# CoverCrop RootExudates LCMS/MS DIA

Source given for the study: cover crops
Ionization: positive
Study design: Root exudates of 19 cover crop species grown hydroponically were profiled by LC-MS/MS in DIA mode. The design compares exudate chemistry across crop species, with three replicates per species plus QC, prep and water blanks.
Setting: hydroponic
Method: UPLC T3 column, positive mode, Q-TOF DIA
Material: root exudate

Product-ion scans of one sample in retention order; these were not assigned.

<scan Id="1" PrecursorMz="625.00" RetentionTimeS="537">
<peak_mz>84.960 128.063 201.047 250.217 262.217 270.316 279.094 361.137 367.153 437.216 439.230 497.291 498.294 511.252 512.256 519.273 520.276 597.289</peak_mz>
<intensity>93 104 179 144 115 302 203 173 322 302 215 575 167 1000 253 865 268 255</intensity>
</scan>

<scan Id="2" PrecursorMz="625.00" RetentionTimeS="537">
<peak_mz>84.960 201.047 250.217 262.217 270.317 279.094 361.136 367.153 437.215 439.231 440.234 497.291 498.296 511.252 512.256 519.272 520.276 597.290</peak_mz>
<intensity>103 195 160 126 224 218 119 249 347 500 115 420 134 1000 248 643 191 303</intensity>
</scan>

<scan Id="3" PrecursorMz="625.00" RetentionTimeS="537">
<peak_mz>91.055 201.047 240.270 250.217 262.218 270.316 279.094 332.332 367.153 437.216 439.231 440.235 441.230 497.292 511.252 512.256 519.273 597.290</peak_mz>
<intensity>115 160 93 119 100 117 167 224 122 292 1000 226 94 191 749 191 265 297</intensity>
</scan>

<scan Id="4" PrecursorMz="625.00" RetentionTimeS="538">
<peak_mz>91.055 201.047 210.087 233.154 240.269 250.217 279.095 332.332 333.335 437.216 439.231 440.235 441.233 511.252 512.255 519.273 597.289 598.293</peak_mz>
<intensity>138 69 57 59 158 57 70 382 92 134 1000 231 60 305 72 54 168 55</intensity>
</scan>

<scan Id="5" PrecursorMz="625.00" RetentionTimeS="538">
<peak_mz>91.055 201.047 210.087 233.154 240.269 279.095 293.177 327.156 332.332 333.335 437.216 439.231 440.234 441.234 511.252 512.256 597.289 598.294</peak_mz>
<intensity>130 44 45 61 170 44 43 54 407 101 71 1000 223 41 148 37 114 37</intensity>
</scan>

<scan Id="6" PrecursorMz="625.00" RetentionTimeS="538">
<peak_mz>91.055 201.048 205.159 210.087 233.155 240.269 284.332 293.176 327.158 332.332 333.335 437.217 439.231 439.443 440.235 441.236 511.252 597.289</peak_mz>
<intensity>119 35 36 36 59 154 40 45 76 384 93 52 1000 38 227 42 84 95</intensity>
</scan>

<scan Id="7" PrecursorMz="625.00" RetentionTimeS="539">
<peak_mz>91.055 128.063 205.159 210.087 233.155 240.269 284.332 293.175 327.158 332.332 333.335 437.216 439.231 439.443 440.234 441.236 511.252 597.289</peak_mz>
<intensity>97 36 35 34 60 122 71 41 101 283 72 45 1000 39 227 36 66 84</intensity>
</scan>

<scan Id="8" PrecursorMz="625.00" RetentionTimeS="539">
<peak_mz>91.055 128.063 205.159 210.087 233.154 240.269 284.332 293.176 327.157 332.332 333.335 437.216 439.230 439.443 440.234 441.235 511.252 597.288</peak_mz>
<intensity>67 49 36 34 60 81 109 39 140 198 47 43 1000 38 239 40 67 90</intensity>
</scan>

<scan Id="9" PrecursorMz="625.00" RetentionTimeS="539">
<peak_mz>91.054 128.062 143.086 201.047 205.159 233.155 240.270 265.180 284.332 327.157 332.332 343.224 437.216 439.231 440.235 441.235 511.252 597.289</peak_mz>
<intensity>43 57 41 38 39 57 47 44 126 167 112 46 49 1000 220 38 76 101</intensity>
</scan>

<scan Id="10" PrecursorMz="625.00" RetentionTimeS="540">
<peak_mz>128.063 143.086 201.048 233.155 265.180 279.094 284.332 327.158 328.161 332.332 343.225 383.205 437.216 439.231 440.234 441.235 511.252 597.289</peak_mz>
<intensity>60 44 52 60 49 47 129 211 40 65 68 39 64 1000 219 40 88 113</intensity>
</scan>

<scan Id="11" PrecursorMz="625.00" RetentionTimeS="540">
<peak_mz>128.062 143.086 201.047 233.155 265.180 271.079 279.094 284.332 327.157 328.161 340.301 343.224 383.204 437.214 439.230 440.234 511.251 597.289</peak_mz>
<intensity>74 59 56 59 55 40 59 99 279 56 73 69 68 86 1000 217 86 107</intensity>
</scan>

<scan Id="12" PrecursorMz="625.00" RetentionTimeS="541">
<peak_mz>98.985 128.062 143.086 201.048 233.155 271.080 279.094 284.332 327.158 328.161 340.301 343.225 383.205 437.216 439.231 440.235 511.252 597.289</peak_mz>
<intensity>56 98 77 66 58 50 64 72 421 83 129 53 89 105 1000 217 73 94</intensity>
</scan>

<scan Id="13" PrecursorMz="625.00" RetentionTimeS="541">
<peak_mz>98.984 128.063 143.086 157.102 201.047 279.094 289.155 319.224 327.157 328.160 340.300 383.205 437.215 439.231 440.234 511.252 529.241 597.289</peak_mz>
<intensity>156 131 95 54 59 63 107 52 592 107 171 88 112 1000 222 61 69 72</intensity>
</scan>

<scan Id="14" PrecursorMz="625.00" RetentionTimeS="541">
<peak_mz>80.974 98.985 128.063 143.086 201.048 279.094 289.155 296.296 319.225 327.158 328.161 340.301 383.205 437.216 439.231 440.235 511.253 529.243</peak_mz>
<intensity>90 355 156 106 68 65 261 62 55 700 133 151 64 104 1000 215 59 83</intensity>
</scan>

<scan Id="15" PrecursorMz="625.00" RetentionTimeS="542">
<peak_mz>80.974 98.985 128.063 143.085 201.047 279.095 289.155 290.160 296.295 319.226 327.157 328.161 340.300 437.216 439.231 440.234 487.350 529.241</peak_mz>
<intensity>141 593 157 104 77 72 475 63 124 59 734 128 116 110 1000 222 55 86</intensity>
</scan>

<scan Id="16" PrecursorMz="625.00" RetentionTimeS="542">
<peak_mz>80.974 98.985 128.063 143.086 201.047 279.094 289.155 290.159 296.295 297.299 319.225 327.157 328.161 340.300 437.216 439.231 440.235 529.242</peak_mz>
<intensity>177 738 125 77 79 91 672 81 268 53 54 585 113 83 124 1000 220 90</intensity>
</scan>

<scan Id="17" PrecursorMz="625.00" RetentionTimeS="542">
<peak_mz>80.974 98.984 128.063 201.047 279.094 289.155 290.158 296.295 297.299 327.157 328.161 437.215 439.231 440.235 448.304 501.333 529.242 597.290</peak_mz>
<intensity>194 818 109 87 88 757 92 572 114 461 83 158 1000 223 107 102 98 81</intensity>
</scan>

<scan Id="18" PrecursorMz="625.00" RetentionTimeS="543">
<peak_mz>80.974 98.984 128.063 201.047 279.093 289.155 290.158 296.295 297.298 327.157 437.215 439.230 440.234 448.303 479.352 501.333 529.242 597.288</peak_mz>
<intensity>172 739 83 99 107 622 81 991 191 301 203 1000 214 188 133 190 108 119</intensity>
</scan>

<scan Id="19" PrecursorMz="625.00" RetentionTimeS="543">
<peak_mz>80.974 98.985 201.048 262.218 279.094 289.155 296.296 297.299 327.157 357.261 437.215 439.231 440.235 448.304 479.351 501.334 529.243 597.289</peak_mz>
<intensity>103 458 105 63 106 338 1000 207 143 70 202 857 189 223 136 201 84 122</intensity>
</scan>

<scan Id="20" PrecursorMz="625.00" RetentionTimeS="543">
<peak_mz>98.984 201.047 230.097 279.094 289.155 296.296 297.299 327.158 357.262 367.153 437.216 439.231 440.234 443.224 448.304 479.352 501.333 597.290</peak_mz>
<intensity>273 123 84 126 200 919 182 90 83 80 227 1000 223 147 235 117 175 141</intensity>
</scan>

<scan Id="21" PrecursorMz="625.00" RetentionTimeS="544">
<peak_mz>98.985 201.047 230.097 279.094 289.155 296.295 297.299 357.262 367.154 437.215 439.231 440.234 443.225 448.304 479.351 501.333 597.288 605.386</peak_mz>
<intensity>151 126 108 137 111 491 94 75 159 214 1000 221 246 168 72 108 93 69</intensity>
</scan>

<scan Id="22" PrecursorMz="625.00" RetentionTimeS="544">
<peak_mz>84.960 98.985 201.047 230.097 250.217 279.094 296.295 361.136 367.153 437.215 439.231 440.235 443.225 444.230 448.304 523.252 597.289 605.387</peak_mz>
<intensity>63 98 120 100 63 118 224 112 245 204 1000 226 310 72 116 79 63 76</intensity>
</scan>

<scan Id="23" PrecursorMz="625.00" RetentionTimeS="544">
<peak_mz>98.985 201.047 230.097 250.218 262.217 279.094 296.296 361.137 367.153 437.215 439.231 440.234 443.226 444.228 448.303 523.253 529.243 605.387</peak_mz>
<intensity>84 132 108 76 76 140 97 189 390 211 1000 221 390 84 75 193 66 119</intensity>
</scan>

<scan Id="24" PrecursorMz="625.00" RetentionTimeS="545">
<peak_mz>98.985 201.047 230.098 250.218 279.094 324.327 361.136 367.153 368.156 383.205 437.216 439.231 440.235 443.225 523.252 524.256 529.243 605.387</peak_mz>
<intensity>91 164 104 103 188 123 251 553 83 125 248 1000 228 349 406 107 89 147</intensity>
</scan>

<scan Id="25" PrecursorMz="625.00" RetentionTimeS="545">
<peak_mz>201.047 250.217 279.094 324.327 361.136 367.153 368.156 383.205 401.195 401.289 437.216 439.231 440.235 443.226 523.253 524.256 529.244 605.388</peak_mz>
<intensity>179 89 189 192 255 527 84 332 188 89 277 1000 233 151 686 166 85 194</intensity>
</scan>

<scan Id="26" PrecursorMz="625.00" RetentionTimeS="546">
<peak_mz>128.062 157.101 201.047 279.094 324.327 327.156 358.238 361.136 367.154 383.204 401.194 401.288 437.215 439.231 440.234 523.252 524.256 605.388</peak_mz>
<intensity>73 74 130 124 133 82 81 161 388 343 174 93 233 1000 226 638 167 164</intensity>
</scan>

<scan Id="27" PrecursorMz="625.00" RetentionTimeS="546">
<peak_mz>128.062 157.101 201.047 279.094 324.328 327.156 358.237 361.136 367.153 383.205 401.194 401.288 437.215 439.231 440.235 523.252 524.255 605.388</peak_mz>
<intensity>72 71 98 120 74 86 88 108 266 282 139 95 206 1000 216 661 164 144</intensity>
</scan>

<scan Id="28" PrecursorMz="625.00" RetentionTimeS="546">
<peak_mz>128.062 157.102 201.047 256.264 279.094 327.156 358.237 361.136 367.153 383.205 401.194 401.288 437.215 439.231 440.234 523.252 524.256 605.387</peak_mz>
<intensity>53 60 107 65 107 96 81 80 186 189 97 102 187 1000 221 694 182 139</intensity>
</scan>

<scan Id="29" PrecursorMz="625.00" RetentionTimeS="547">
<peak_mz>84.960 128.062 157.102 201.048 279.094 327.156 358.236 361.137 367.153 383.204 401.194 401.289 437.215 439.231 440.234 523.252 524.256 605.387</peak_mz>
<intensity>52 60 55 110 106 112 64 59 140 113 58 106 158 1000 222 750 191 152</intensity>
</scan>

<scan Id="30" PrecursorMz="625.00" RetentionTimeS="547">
<peak_mz>84.960 128.062 201.047 279.094 327.158 357.149 367.153 383.205 401.288 413.195 415.210 437.216 439.231 440.235 523.252 524.255 529.242 605.387</peak_mz>
<intensity>51 58 105 110 108 51 96 55 106 55 126 131 1000 228 649 162 57 151</intensity>
</scan>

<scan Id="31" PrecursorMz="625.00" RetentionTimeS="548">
<peak_mz>84.960 201.047 207.066 279.094 327.157 357.148 367.154 401.288 413.194 415.210 416.213 437.216 439.231 440.234 523.252 524.256 529.243 605.388</peak_mz>
<intensity>59 116 53 125 92 57 68 96 120 284 65 115 1000 222 458 114 80 144</intensity>
</scan>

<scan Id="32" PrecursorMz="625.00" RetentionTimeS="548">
<peak_mz>84.960 201.047 207.066 251.146 279.094 342.316 401.194 401.288 413.194 415.210 416.213 437.216 439.231 440.235 523.252 524.255 529.242 605.387</peak_mz>
<intensity>62 100 60 70 110 145 81 84 200 492 106 109 1000 219 314 79 107 123</intensity>
</scan>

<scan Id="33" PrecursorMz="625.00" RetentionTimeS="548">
<peak_mz>201.047 207.067 251.145 279.094 342.316 343.319 401.194 401.288 413.194 415.209 416.213 437.216 439.231 440.234 523.252 524.255 529.242 605.386</peak_mz>
<intensity>100 76 80 105 340 82 96 70 239 610 135 111 1000 216 281 73 131 101</intensity>
</scan>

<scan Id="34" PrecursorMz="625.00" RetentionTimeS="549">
<peak_mz>201.047 207.066 251.146 279.094 342.316 343.320 401.194 413.195 415.210 416.213 437.217 439.231 440.235 523.252 524.257 525.267 529.242 605.388</peak_mz>
<intensity>99 89 90 97 569 147 126 239 575 124 111 1000 230 333 90 78 129 87</intensity>
</scan>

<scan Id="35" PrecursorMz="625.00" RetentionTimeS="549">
<peak_mz>201.047 207.066 279.094 342.316 343.320 401.194 413.194 415.210 416.213 431.205 437.215 439.231 440.235 445.314 523.252 524.255 525.267 529.242</peak_mz>
<intensity>102 101 103 681 169 154 177 426 96 78 99 1000 222 76 397 100 127 131</intensity>
</scan>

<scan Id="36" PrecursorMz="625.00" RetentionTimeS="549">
<peak_mz>201.047 207.066 210.087 279.094 327.214 342.316 343.319 401.194 413.194 415.210 437.216 439.231 440.235 445.314 523.252 524.256 525.267 529.242</peak_mz>
<intensity>109 112 95 102 83 651 162 208 115 268 93 1000 232 109 429 113 179 131</intensity>
</scan>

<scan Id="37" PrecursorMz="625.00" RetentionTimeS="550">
<peak_mz>149.024 201.047 207.066 210.087 279.095 327.214 342.317 343.320 401.194 415.210 437.216 439.231 440.234 445.313 523.252 524.256 525.268 529.242</peak_mz>
<intensity>75 111 106 140 114 98 515 127 232 161 81 1000 210 128 384 97 228 142</intensity>
</scan>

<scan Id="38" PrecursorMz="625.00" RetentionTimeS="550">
<peak_mz>201.047 207.066 210.087 279.094 327.157 327.214 342.317 343.319 401.194 401.288 415.210 439.231 440.235 445.314 523.252 525.267 526.270 529.242</peak_mz>
<intensity>145 118 200 156 83 96 407 97 248 88 158 1000 222 147 309 304 86 182</intensity>
</scan>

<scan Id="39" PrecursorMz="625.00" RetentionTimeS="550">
<peak_mz>201.047 207.066 210.087 279.094 283.264 327.157 342.317 401.195 401.288 415.210 439.231 440.234 445.314 523.252 525.268 526.271 529.242 611.303</peak_mz>
<intensity>149 115 272 147 106 153 290 213 95 224 1000 228 152 225 398 101 250 99</intensity>
</scan>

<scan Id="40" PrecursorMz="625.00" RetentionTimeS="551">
<peak_mz>201.047 210.087 279.094 283.263 327.157 342.317 357.148 401.194 413.194 415.210 439.231 440.235 445.314 523.252 525.268 526.271 529.242 611.305</peak_mz>
<intensity>198 363 182 108 220 207 110 157 138 336 1000 236 167 168 530 148 349 126</intensity>
</scan>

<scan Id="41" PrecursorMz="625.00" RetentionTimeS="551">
<peak_mz>201.047 210.087 279.094 311.148 327.157 342.317 413.194 415.210 439.231 440.234 445.314 489.340 523.252 525.268 526.272 529.241 530.247 611.305</peak_mz>
<intensity>226 469 245 130 263 154 181 378 1000 221 162 131 232 692 185 471 132 134</intensity>
</scan>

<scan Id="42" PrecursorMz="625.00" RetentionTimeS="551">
<peak_mz>201.047 210.087 279.094 311.147 327.156 413.194 415.210 439.231 440.235 445.314 459.355 489.340 523.252 525.268 526.272 529.242 530.245 611.305</peak_mz>
<intensity>237 477 233 141 233 196 298 1000 213 156 212 198 333 756 205 607 157 135</intensity>
</scan>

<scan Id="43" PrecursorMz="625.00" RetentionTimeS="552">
<peak_mz>84.960 201.048 210.087 279.094 401.194 413.194 415.210 439.231 440.234 445.313 459.356 489.340 523.253 525.268 526.271 529.242 530.247 611.305</peak_mz>
<intensity>129 218 420 258 147 140 173 1000 226 159 250 214 395 665 154 584 157 185</intensity>
</scan>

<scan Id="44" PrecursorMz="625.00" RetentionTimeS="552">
<peak_mz>84.960 201.047 210.087 236.202 279.095 347.218 401.194 439.231 440.234 445.313 459.356 489.341 523.252 525.267 526.271 529.242 530.246 611.305</peak_mz>
<intensity>83 171 265 93 180 117 164 1000 229 112 155 168 327 430 110 447 123 197</intensity>
</scan>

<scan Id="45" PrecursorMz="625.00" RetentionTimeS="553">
<peak_mz>201.047 210.087 236.202 279.094 347.218 401.193 439.231 440.235 445.313 459.356 489.340 523.252 524.257 525.268 526.272 529.242 530.244 611.304</peak_mz>
<intensity>127 202 99 136 81 154 1000 207 89 78 130 271 74 320 85 370 102 200</intensity>
</scan>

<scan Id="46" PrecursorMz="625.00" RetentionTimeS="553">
<peak_mz>84.960 201.047 210.087 236.201 279.094 401.194 413.194 439.231 440.234 445.313 489.340 523.252 524.256 525.268 526.272 529.242 530.245 611.304</peak_mz>
<intensity>68 131 188 87 128 158 69 1000 218 76 113 272 73 296 83 354 107 209</intensity>
</scan>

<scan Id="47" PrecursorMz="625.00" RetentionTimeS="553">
<peak_mz>201.047 210.087 279.094 401.194 413.194 439.231 440.234 445.313 489.339 523.252 524.256 525.267 526.271 529.241 530.246 533.367 611.304 612.308</peak_mz>
<intensity>146 214 155 136 120 1000 224 88 109 381 96 372 91 427 110 88 237 73</intensity>
</scan>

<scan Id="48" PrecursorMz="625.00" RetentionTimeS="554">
<peak_mz>201.047 210.087 279.094 401.194 413.195 439.231 440.234 445.313 489.339 523.252 524.255 525.267 526.272 529.242 530.245 533.366 611.304 612.308</peak_mz>
<intensity>200 312 208 111 303 1000 227 111 134 687 171 538 145 510 136 140 314 105</intensity>
</scan>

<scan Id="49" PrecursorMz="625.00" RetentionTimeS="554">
<peak_mz>201.047 210.087 279.094 371.241 413.194 415.210 439.231 440.234 489.341 523.252 524.255 525.267 526.270 529.241 530.245 533.366 611.304 612.308</peak_mz>
<intensity>228 315 239 161 528 129 734 157 134 1000 269 563 138 487 123 169 381 123</intensity>
</scan>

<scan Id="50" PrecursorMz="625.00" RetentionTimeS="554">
<peak_mz>84.960 201.047 210.087 279.094 319.225 371.240 413.194 414.197 415.209 439.231 489.339 523.252 524.256 525.267 526.270 529.241 533.365 611.304</peak_mz>
<intensity>105 190 204 203 112 220 504 115 269 422 124 1000 262 436 109 307 156 320</intensity>
</scan>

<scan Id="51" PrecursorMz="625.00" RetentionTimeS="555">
<peak_mz>201.047 210.087 279.094 319.225 371.240 413.193 414.197 415.209 416.212 439.231 440.236 489.339 523.252 524.255 525.266 529.242 533.366 611.303</peak_mz>
<intensity>171 140 176 93 250 460 113 504 116 391 93 117 1000 246 307 205 140 252</intensity>
</scan>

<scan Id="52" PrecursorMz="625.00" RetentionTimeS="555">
<peak_mz>201.047 210.088 251.144 279.094 371.240 413.194 414.197 415.209 416.213 439.230 440.234 489.339 523.252 524.255 525.265 529.241 533.365 611.304</peak_mz>
<intensity>155 115 136 142 269 424 91 1000 240 489 115 107 971 247 270 185 125 225</intensity>
</scan>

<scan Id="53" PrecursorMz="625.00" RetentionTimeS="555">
<peak_mz>201.047 210.087 251.145 279.094 371.241 397.220 413.194 415.210 416.213 439.231 440.235 489.340 523.252 524.256 525.267 529.242 533.366 611.304</peak_mz>
<intensity>104 63 131 109 130 76 201 1000 238 360 74 68 513 130 148 141 73 116</intensity>
</scan>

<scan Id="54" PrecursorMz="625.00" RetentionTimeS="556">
<peak_mz>158.154 195.116 201.047 251.144 279.094 357.147 371.240 397.220 413.195 415.209 416.213 439.231 440.235 523.252 524.255 525.266 529.242 611.303</peak_mz>
<intensity>140 53 87 114 86 84 54 101 139 1000 231 285 57 338 88 116 137 90</intensity>
</scan>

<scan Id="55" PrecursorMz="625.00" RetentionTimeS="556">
<peak_mz>158.155 201.047 240.233 251.144 279.094 351.131 357.148 397.220 413.194 415.210 416.213 439.232 523.252 524.255 525.267 529.241 577.392 611.305</peak_mz>
<intensity>296 80 89 115 80 68 147 138 103 1000 228 208 290 74 101 126 63 91</intensity>
</scan>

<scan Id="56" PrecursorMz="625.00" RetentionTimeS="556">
<peak_mz>158.154 201.047 240.233 251.144 279.095 351.131 357.148 397.220 413.193 415.209 416.213 439.231 523.252 524.254 525.266 529.241 577.392 611.304</peak_mz>
<intensity>534 84 163 106 91 127 266 151 82 1000 230 146 306 77 94 124 66 85</intensity>
</scan>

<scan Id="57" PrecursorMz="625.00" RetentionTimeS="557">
<peak_mz>158.154 159.158 201.047 240.233 251.143 279.094 351.131 357.147 392.157 397.220 415.209 416.213 439.232 523.252 524.255 525.266 529.242 611.304</peak_mz>
<intensity>883 93 114 257 121 108 220 428 109 170 1000 235 114 442 104 113 120 104</intensity>
</scan>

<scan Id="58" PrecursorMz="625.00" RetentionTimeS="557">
<peak_mz>158.154 159.157 201.047 240.233 279.094 313.236 351.130 357.148 358.151 392.157 397.219 415.210 416.213 523.252 524.255 525.265 529.241 611.304</peak_mz>
<intensity>1000 99 137 308 129 101 290 599 105 150 138 880 198 566 141 104 104 115</intensity>
</scan>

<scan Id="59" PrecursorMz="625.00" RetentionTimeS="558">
<peak_mz>158.154 201.047 240.233 279.094 313.236 351.131 357.148 358.151 358.368 376.180 392.157 415.210 416.214 523.252 524.255 525.266 529.243 611.304</peak_mz>
<intensity>1000 177 316 184 205 448 850 150 233 122 209 828 200 792 187 120 124 147</intensity>
</scan>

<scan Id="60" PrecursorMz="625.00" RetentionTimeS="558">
<peak_mz>158.154 201.047 240.233 264.233 279.095 313.235 351.131 357.147 358.151 358.368 376.180 392.157 415.210 416.213 523.252 524.256 525.265 611.304</peak_mz>
<intensity>717 219 226 160 236 346 544 1000 183 494 147 277 897 206 995 246 165 175</intensity>
</scan>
